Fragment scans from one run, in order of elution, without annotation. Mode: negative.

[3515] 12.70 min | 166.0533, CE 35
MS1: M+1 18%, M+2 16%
mz[166.054] = 100, mz[79.956] = 50, mz[80.964] = 4, mz[122.032] = 3, mz[74.993] = 3, mz[124.051] = 2, mz[78.958] = 1, mz[97.039] = 1, mz[122.024] = 1

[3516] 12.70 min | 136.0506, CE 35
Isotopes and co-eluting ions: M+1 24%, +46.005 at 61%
mz[136.051] = 100, mz[95.024] = 54, mz[96.032] = 50, mz[118.040] = 47, mz[78.958] = 41, mz[76.990] = 31, mz[133.984] = 31, mz[67.029] = 30, mz[65.013] = 28, mz[106.040] = 27, mz[63.961] = 27, mz[113.882] = 24, mz[109.039] = 24, mz[70.019] = 24, mz[50.058] = 23, mz[52.893] = 23, mz[58.905] = 22

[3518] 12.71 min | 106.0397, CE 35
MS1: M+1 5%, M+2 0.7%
mz[106.040] = 100, mz[65.013] = 15, mz[64.018] = 11, mz[79.029] = 1, mz[59.995] = 1

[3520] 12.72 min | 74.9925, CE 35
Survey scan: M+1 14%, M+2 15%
mz[74.993] = 100

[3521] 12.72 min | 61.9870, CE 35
mz[61.987] = 100, mz[61.995] = 19

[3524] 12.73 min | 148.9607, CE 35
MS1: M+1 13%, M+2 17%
mz[148.961] = 100, mz[74.993] = 56, mz[75.993] = 1, mz[106.040] = 1

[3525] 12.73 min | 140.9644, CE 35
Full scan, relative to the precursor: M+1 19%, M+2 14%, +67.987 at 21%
mz[74.993] = 100, mz[63.961] = 6

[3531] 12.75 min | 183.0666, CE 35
mz[76.990] = 100, mz[156.056] = 73, mz[183.067] = 72, mz[78.958] = 58, mz[142.962] = 55, mz[74.993] = 45, mz[143.048] = 39, mz[65.013] = 22, mz[153.006] = 21, mz[79.065] = 19, mz[116.953] = 17, mz[66.933] = 16, mz[74.925] = 16

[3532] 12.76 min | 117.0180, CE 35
mz[73.028] = 100, mz[99.925] = 21, mz[117.018] = 19, mz[99.008] = 7, mz[90.009] = 6, mz[59.013] = 2, mz[76.990] = 2

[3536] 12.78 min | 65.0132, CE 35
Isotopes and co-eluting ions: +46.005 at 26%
mz[65.013] = 100, mz[64.005] = 3, mz[64.969] = 2, mz[63.961] = 1

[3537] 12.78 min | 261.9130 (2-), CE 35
mz[257.929] = 100, mz[261.914] = 81, mz[270.918] = 64, mz[235.934] = 62, mz[258.429] = 50, mz[248.924] = 39, mz[74.993] = 39, mz[271.419] = 29, mz[224.943] = 28, mz[219.275] = 27, mz[244.939] = 25, mz[236.434] = 25, mz[219.287] = 23, mz[231.949] = 22, mz[428.885] = 21, mz[60.992] = 20, mz[257.943] = 18, mz[222.944] = 16, mz[249.424] = 15, mz[279.925] = 15, mz[271.074] = 13, mz[275.664] = 13, mz[69.191] = 13, mz[222.444] = 12, mz[115.628] = 12, mz[228.451] = 12, mz[220.830] = 12, mz[472.506] = 12

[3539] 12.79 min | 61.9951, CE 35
mz[61.987] = 100, mz[61.995] = 20

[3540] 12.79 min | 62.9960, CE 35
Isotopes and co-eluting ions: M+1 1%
mz[62.996] = 100, mz[60.992] = 1

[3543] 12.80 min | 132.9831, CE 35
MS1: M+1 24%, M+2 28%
mz[132.983] = 100, mz[74.993] = 8, mz[93.000] = 3, mz[91.029] = 1, mz[65.013] = 1, mz[106.040] = 1

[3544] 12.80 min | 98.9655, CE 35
mz[82.953] = 100, mz[80.970] = 83, mz[77.032] = 70, mz[89.045] = 70

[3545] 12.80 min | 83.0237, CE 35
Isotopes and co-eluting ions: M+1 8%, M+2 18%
mz[83.024] = 100, mz[66.958] = 1, mz[65.013] = 1, mz[68.000] = 1

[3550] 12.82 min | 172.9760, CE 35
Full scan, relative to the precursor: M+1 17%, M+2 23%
mz[132.983] = 100, mz[172.976] = 92, mz[74.993] = 49, mz[154.946] = 20, mz[90.970] = 12, mz[132.056] = 9, mz[146.035] = 5, mz[65.013] = 4, mz[154.959] = 4, mz[91.029] = 4, mz[119.024] = 3, mz[67.029] = 3, mz[130.999] = 2, mz[130.004] = 2, mz[106.040] = 2, mz[133.983] = 2, mz[146.071] = 2

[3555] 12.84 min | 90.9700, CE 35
mz[90.970] = 100, mz[74.990] = 9, mz[50.002] = 3, mz[70.955] = 1, mz[60.015] = 1, mz[59.966] = 1

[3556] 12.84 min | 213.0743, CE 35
mz[213.078] = 100, mz[64.969] = 21, mz[149.116] = 12, mz[63.961] = 10, mz[147.100] = 7, mz[142.004] = 4, mz[141.001] = 4, mz[93.053] = 3, mz[136.043] = 3, mz[92.049] = 3, mz[157.015] = 2, mz[137.046] = 2, mz[65.968] = 1, mz[156.011] = 1, mz[148.112] = 1, mz[146.096] = 1, mz[66.965] = 1

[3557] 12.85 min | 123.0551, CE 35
mz[123.055] = 100, mz[81.045] = 93, mz[82.029] = 24, mz[78.958] = 20, mz[65.013] = 18, mz[58.029] = 14, mz[64.018] = 13, mz[60.992] = 8, mz[64.073] = 6

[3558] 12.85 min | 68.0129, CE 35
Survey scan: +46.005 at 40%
mz[68.013] = 100, mz[50.002] = 35, mz[65.997] = 3, mz[65.014] = 1

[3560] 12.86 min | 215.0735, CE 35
mz[215.074] = 100, mz[66.965] = 22, mz[148.961] = 16, mz[149.116] = 15, mz[65.957] = 10, mz[147.100] = 8, mz[144.008] = 5, mz[144.000] = 5, mz[174.940] = 5, mz[142.996] = 4, mz[93.053] = 4, mz[92.049] = 3, mz[132.983] = 3, mz[138.038] = 3, mz[192.951] = 2, mz[159.011] = 2, mz[74.993] = 2, mz[139.042] = 2, mz[188.953] = 2, mz[192.972] = 1, mz[158.007] = 1, mz[171.019] = 1, mz[172.004] = 1, mz[136.023] = 1, mz[93.033] = 1, mz[149.962] = 1, mz[104.915] = 1, mz[60.917] = 1

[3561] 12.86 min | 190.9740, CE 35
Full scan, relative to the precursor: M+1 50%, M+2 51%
mz[190.974] = 100, mz[164.939] = 5, mz[132.983] = 2, mz[90.970] = 2, mz[150.958] = 1, mz[172.964] = 1

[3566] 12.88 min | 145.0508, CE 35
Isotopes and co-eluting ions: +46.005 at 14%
mz[118.040] = 100, mz[145.051] = 38, mz[77.013] = 13, mz[101.060] = 13, mz[102.055] = 12, mz[100.925] = 7, mz[106.932] = 5, mz[76.027] = 4, mz[76.043] = 4

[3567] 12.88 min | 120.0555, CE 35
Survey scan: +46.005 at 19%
mz[120.056] = 100, mz[79.029] = 5, mz[61.987] = 4, mz[65.013] = 4, mz[93.008] = 2, mz[78.872] = 1, mz[72.087] = 1, mz[104.892] = 1, mz[78.950] = 1

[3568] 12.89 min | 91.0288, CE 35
mz[91.029] = 100, mz[74.989] = 49, mz[50.002] = 23, mz[59.966] = 7, mz[64.018] = 6

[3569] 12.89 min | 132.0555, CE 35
mz[88.039] = 100, mz[132.056] = 60, mz[91.029] = 60, mz[67.029] = 42, mz[115.002] = 28, mz[105.045] = 20, mz[74.993] = 20, mz[71.013] = 16, mz[81.045] = 14, mz[65.013] = 9, mz[93.000] = 6, mz[77.013] = 4, mz[114.018] = 4, mz[64.018] = 3, mz[53.904] = 2, mz[123.916] = 2, mz[89.013] = 2, mz[58.029] = 2, mz[117.950] = 2, mz[115.026] = 2, mz[88.002] = 2

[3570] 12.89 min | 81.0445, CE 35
mz[81.045] = 100, mz[78.958] = 22, mz[65.013] = 17, mz[64.018] = 5

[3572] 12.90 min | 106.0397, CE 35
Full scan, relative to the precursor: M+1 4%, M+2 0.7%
mz[106.040] = 100, mz[65.013] = 15, mz[64.018] = 11, mz[79.029] = 1, mz[59.995] = 1, mz[67.048] = 1

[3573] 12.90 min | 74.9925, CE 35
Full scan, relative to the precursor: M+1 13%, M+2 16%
mz[74.993] = 100

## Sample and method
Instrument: Q Exactive
Material: marine particulate matter on filter
Latitude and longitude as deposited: 48.15 N, 123.01 W
Setting: Puget Sound seawater, 8 m depth, summer
Time: 0 hours
Treatment: 13C7,15N-labelled homarine
Dose: 90 nM
Method: HILIC negative mode DDA
Dataset: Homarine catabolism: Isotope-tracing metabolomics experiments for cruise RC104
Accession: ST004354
